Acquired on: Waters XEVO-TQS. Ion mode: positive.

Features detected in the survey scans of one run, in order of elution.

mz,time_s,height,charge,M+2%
176.154,279,2.6e6,-,-
202.524,279,2.6e6,-,-
202.588,279,2.4e6,-,-
176.218,279,2.2e6,-,-
178.074,279,2.2e6,-,-
183.771,279,2.0e6,-,-
98.324,279,1.9e6,-,-
176.026,280,3.2e6,-,-
175.770,280,2.8e6,-,-
206.877,280,2.7e6,-,-
125.078,280,2.6e6,-,-
125.206,280,2.3e6,-,-
163.481,280,2.3e6,-,-
288.995,280,1.6e6,-,-
139.031,281,3.7e6,-,-
121.110,281,3.3e6,-,-
490.355,281,3.3e6,-,-
142.871,281,2.9e6,-,-
180.442,281,2.8e6,-,-
207.069,281,2.3e6,-,-
181.211,281,2.1e6,-,-
194.716,282,3.6e6,-,-
132.503,282,2.9e6,-,-
175.898,282,2.9e6,-,-
142.935,282,2.5e6,-,-
163.417,282,2.3e6,-,-
164.057,282,2.2e6,-,-
604.156,283,3.7e6,-,-
174.298,283,3.1e6,-,-
139.095,283,3.0e6,-,-
122.006,283,3.0e6,-,-
163.545,283,2.9e6,-,-
489.523,283,2.7e6,-,-
163.737,283,2.6e6,-,-
177.946,283,2.1e6,-,-
175.642,283,2.1e6,-,-
490.483,283,2.0e6,-,-
226.526,283,2.0e6,-,-
135.127,283,2.0e6,-,-
88.851,283,1.9e6,-,-
139.159,284,3.5e6,-,-
603.644,284,2.5e6,-,-
177.882,284,2.5e6,-,-
194.844,284,2.5e6,-,-
138.071,284,2.2e6,-,-
142.999,284,2.1e6,-,-
238.943,284,1.9e6,-,-
134.999,285,3.2e6,-,-
132.567,285,3.0e6,-,-
122.134,285,2.7e6,-,-
161.369,285,2.5e6,-,-
131.863,285,2.3e6,-,-
191.579,285,1.9e6,-,-
132.887,286,3.2e6,-,-
119.510,286,3.2e6,-,-
130.198,286,2.9e6,-,-
565.369,286,2.9e6,-,-
239.903,286,2.7e6,-,-
175.450,286,2.5e6,-,-
161.881,286,2.5e6,-,-
129.750,286,2.5e6,-,-
160.409,286,2.3e6,-,-
202.652,286,2.2e6,-,-
189.467,286,2.2e6,-,-
138.455,286,2.1e6,-,-
195.036,286,2.0e6,-,-
183.899,286,1.9e6,-,-
130.070,286,1.8e6,-,-
163.929,287,3.4e6,-,-
137.559,287,2.6e6,-,-
229.022,287,2.4e6,-,-
137.687,287,2.1e6,-,-
174.234,288,3.1e6,-,-
119.446,288,2.4e6,-,-
129.558,288,2.3e6,-,-
134.615,288,2.2e6,-,-
174.362,289,3.4e6,-,-
137.751,289,2.6e6,-,-
121.622,289,2.3e6,-,-
137.815,289,2.0e6,-,-
121.686,289,2.0e6,-,-
190.171,290,2.5e6,-,-
159.769,290,2.3e6,-,-
147.864,290,2.1e6,-,-
110.933,290,2.1e6,-,-
161.305,291,3.4e6,-,-
143.063,291,3.2e6,-,-
256.737,291,2.8e6,-,-
128.150,291,2.5e6,-,-
190.235,291,2.4e6,-,-
134.871,291,2.4e6,-,-
184.027,291,2.3e6,-,-
111.061,291,2.2e6,-,-
203.100,291,2.1e6,-,-
189.531,291,2.0e6,-,-
239.007,291,1.8e6,-,-
121.238,291,1.7e6,-,-
279.266,293,3.4e6,-,-
175.898,293,3.3e6,-,-
138.519,293,3.1e6,-,-
127.766,293,3.0e6,-,-
142.871,293,2.9e6,-,-
239.839,293,2.6e6,-,-
216.541,293,2.3e6,-,-
164.377,293,2.2e6,-,-
143.191,293,2.2e6,-,-
127.830,293,2.2e6,-,-
132.439,293,2.1e6,-,-
228.894,293,1.8e6,-,-
240.031,294,3.0e6,-,-
134.935,294,2.5e6,-,-
176.218,294,2.5e6,-,-
194.908,294,2.4e6,-,-
139.223,294,2.3e6,-,-
88.659,294,2.1e6,-,-
191.515,294,1.9e6,-,-
134.999,294,1.8e6,-,-
194.588,294,1.7e6,-,-
121.174,295,2.4e6,-,-
272.610,295,2.2e6,-,-
177.818,295,1.9e6,-,-
166.873,295,1.8e6,-,-
150.296,295,1.7e6,-,-
174.298,296,2.9e6,-,-
207.005,296,2.7e6,-,-
139.095,296,2.4e6,-,-
138.199,296,2.2e6,-,-
191.387,296,2.1e6,-,-
189.723,297,3.1e6,-,-
147.352,297,2.9e6,-,-
121.558,297,2.6e6,-,-
218.397,297,2.6e6,-,-
256.481,297,2.5e6,-,-
138.839,298,3.7e6,-,-
239.775,298,3.5e6,-,-
133.079,298,3.0e6,-,-
139.159,298,2.9e6,-,-
135.063,298,2.7e6,-,-
194.780,298,2.2e6,-,-
178.010,298,2.0e6,-,-
124.694,298,1.9e6,-,-
647.680,299,3.7e6,-,-
129.878,299,2.3e6,-,-
122.198,300,3.4e6,-,-
175.834,300,3.1e6,-,-
132.503,300,3.1e6,-,-
121.878,300,3.0e6,-,-
128.278,300,2.9e6,-,-
137.879,300,2.6e6,-,-
139.351,300,2.3e6,-,-
121.686,300,2.2e6,-,-
202.716,300,2.2e6,-,-
117.141,300,2.2e6,-,-
132.631,301,3.3e6,-,-
192.219,301,3.1e6,-,-
122.070,301,2.9e6,-,-
120.534,301,2.9e6,-,-
134.551,301,2.1e6,-,-
147.544,301,2.0e6,-,-
130.134,302,2.7e6,-,-
132.951,302,2.6e6,-,-
125.014,302,2.3e6,-,-
202.844,302,2.3e6,-,-
288.739,302,2.0e6,-,-
609.021,303,3.5e6,-,-
138.391,303,2.5e6,-,-
189.659,304,3.2e6,-,-
164.249,304,2.9e6,-,-
110.997,304,2.9e6,-,-
189.467,304,2.8e6,-,-
128.214,304,2.7e6,-,-
99.220,304,2.7e6,-,-
132.695,304,2.4e6,-,-
166.681,304,2.2e6,-,-
216.861,305,3.6e6,-,-
475.186,305,3.4e6,-,-
191.707,305,3.1e6,-,-
475.250,306,3.6e6,-,-
175.642,306,3.0e6,-,-
256.737,306,3.0e6,-,-
195.036,306,3.0e6,-,-
474.674,306,3.0e6,-,-
121.750,306,2.9e6,-,-
475.378,306,2.8e6,-,-
117.077,306,2.8e6,-,-
116.501,306,2.6e6,-,-
454.448,307,3.4e6,-,-
194.716,307,1.9e6,-,-
137.943,308,3.6e6,-,-
164.185,308,3.3e6,-,-
475.698,308,3.0e6,-,-
190.299,308,3.0e6,-,-
119.446,308,2.8e6,-,-
454.512,308,2.4e6,-,-
163.545,309,2.9e6,-,-
116.757,310,3.5e6,-,-
174.298,310,3.0e6,-,-
147.800,310,2.5e6,-,-
127.830,310,2.4e6,-,-
124.886,310,2.4e6,-,-
